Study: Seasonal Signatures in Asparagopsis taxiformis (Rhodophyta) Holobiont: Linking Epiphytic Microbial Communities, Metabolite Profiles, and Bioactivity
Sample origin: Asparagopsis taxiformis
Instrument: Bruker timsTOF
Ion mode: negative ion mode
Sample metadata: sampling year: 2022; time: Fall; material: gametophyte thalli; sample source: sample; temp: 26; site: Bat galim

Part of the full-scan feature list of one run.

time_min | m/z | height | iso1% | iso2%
0.41 | 136.924 | 2.0e4 | - | -
0.44 | 118.999 | 2.8e4 | - | -
0.44 | 137.009 | 2.1e4 | - | -
0.44 | 100.988 | 1.4e4 | - | -
0.44 | 180.914 | 1.3e4 | - | -
0.44 | 182.912 | 1.3e4 | - | -
0.47 | 276.821 | 2.5e5 | - | -
0.47 | 274.823 | 2.3e5 | - | -
0.47 | 177.870 | 1.8e5 | - | -
0.47 | 160.843 | 1.3e5 | - | -
0.47 | 175.872 | 8.9e4 | - | -
0.47 | 179.868 | 8.8e4 | - | -
0.47 | 272.825 | 8.5e4 | - | -
0.47 | 278.819 | 7.5e4 | - | -
0.47 | 281.917 | 6.4e4 | - | -
0.47 | 162.841 | 6.3e4 | - | -
0.47 | 158.845 | 5.9e4 | - | -
0.47 | 201.991 | 5.9e4 | - | -
0.47 | 199.993 | 5.8e4 | - | -
0.47 | 373.773 | 5.5e4 | - | -
0.47 | 259.794 | 5.0e4 | - | -
0.47 | 257.796 | 5.0e4 | - | -
0.47 | 371.775 | 3.7e4 | - | -
0.47 | 375.771 | 3.5e4 | - | -
0.47 | 279.778 | 3.2e4 | - | -
0.47 | 279.919 | 3.1e4 | - | -
0.47 | 281.776 | 2.9e4 | - | -
0.47 | 283.915 | 2.8e4 | - | -
0.47 | 261.792 | 1.6e4 | - | -
0.47 | 140.919 | 1.6e4 | - | -
0.47 | 116.983 | 1.4e4 | - | -
0.47 | 375.605 | 6.4e3 | - | -
0.50 | 262.839 | 3.9e6 | 3 | 49
0.50 | 260.841 | 1.9e6 | 3 | -
0.50 | 344.763 | 2.6e5 | 3 | 33
0.50 | 342.765 | 2.5e5 | - | -
0.50 | 218.849 | 1.5e5 | - | -
0.50 | 182.825 | 1.2e5 | - | -
0.50 | 340.767 | 8.5e4 | - | -
0.50 | 220.847 | 7.9e4 | - | -
0.50 | 216.851 | 7.4e4 | - | -
0.50 | 180.827 | 6.3e4 | - | -
0.50 | 184.823 | 5.7e4 | - | -
0.50 | 218.889 | 4.9e4 | - | -
0.50 | 366.745 | 3.5e4 | - | -
0.50 | 216.891 | 3.3e4 | - | -
0.50 | 298.758 | 3.2e4 | - | -
0.50 | 296.760 | 3.2e4 | - | -
0.50 | 170.886 | 3.2e4 | - | -
0.50 | 436.671 | 2.5e4 | - | -
0.50 | 172.884 | 2.0e4 | - | -
0.50 | 138.922 | 1.9e4 | - | -
0.50 | 200.878 | 1.7e4 | - | -
0.50 | 220.886 | 1.6e4 | - | -
0.50 | 222.908 | 1.6e4 | - | -
0.50 | 142.917 | 1.6e4 | - | -
0.50 | 220.909 | 1.3e4 | - | -
0.50 | 196.889 | 1.2e4 | - | -
0.50 | 368.743 | 1.2e4 | - | -
0.50 | 468.654 | 1.1e4 | - | -
0.50 | 450.643 | 1.1e4 | - | -
0.50 | 204.897 | 1.0e4 | - | -
0.50 | 294.762 | 9.8e3 | - | -
0.50 | 174.881 | 8.9e3 | - | -
0.50 | 200.867 | 8.8e3 | - | -
0.50 | 198.869 | 6.8e3 | - | -
0.50 | 162.920 | 5.4e3 | - | -
0.52 | 172.843 | 9.6e6 | 1 | 48
0.52 | 170.845 | 4.8e6 | 1 | -
0.52 | 216.833 | 2.8e6 | 2 | 55
0.52 | 214.835 | 1.4e6 | 2 | -
0.52 | 244.828 | 1.0e6 | 3 | 48
0.52 | 242.830 | 5.1e5 | 3 | -
0.52 | 490.663 | 4.8e5 | 6 | 64
0.52 | 508.674 | 4.0e5 | 6 | 64
0.52 | 488.665 | 3.2e5 | 6 | -
0.52 | 128.893 | 2.7e5 | - | -
0.52 | 506.676 | 2.7e5 | - | -
0.52 | 126.896 | 2.0e5 | - | -
0.52 | 220.830 | 1.7e5 | - | -
0.52 | 526.685 | 1.4e5 | - | -
0.52 | 524.687 | 9.3e4 | - | -
0.52 | 528.683 | 8.8e4 | - | -
0.52 | 346.738 | 8.5e4 | 4 | 101
0.52 | 486.667 | 7.5e4 | - | -
0.52 | 494.659 | 7.4e4 | - | -
0.52 | 252.752 | 6.9e4 | - | -
0.52 | 250.754 | 6.8e4 | - | -
0.52 | 504.678 | 6.8e4 | - | -
0.52 | 256.828 | 6.7e4 | - | -
0.52 | 130.891 | 6.5e4 | - | -
0.52 | 512.670 | 6.1e4 | - | -
0.52 | 332.729 | 6.1e4 | - | -
0.52 | 334.726 | 5.8e4 | - | -
0.52 | 286.740 | 5.8e4 | - | -
0.52 | 254.831 | 4.7e4 | - | -
0.52 | 530.656 | 4.4e4 | - | -
0.52 | 181.054 | 3.6e4 | - | -
0.52 | 344.741 | 3.6e4 | - | -
0.52 | 364.747 | 3.5e4 | - | -
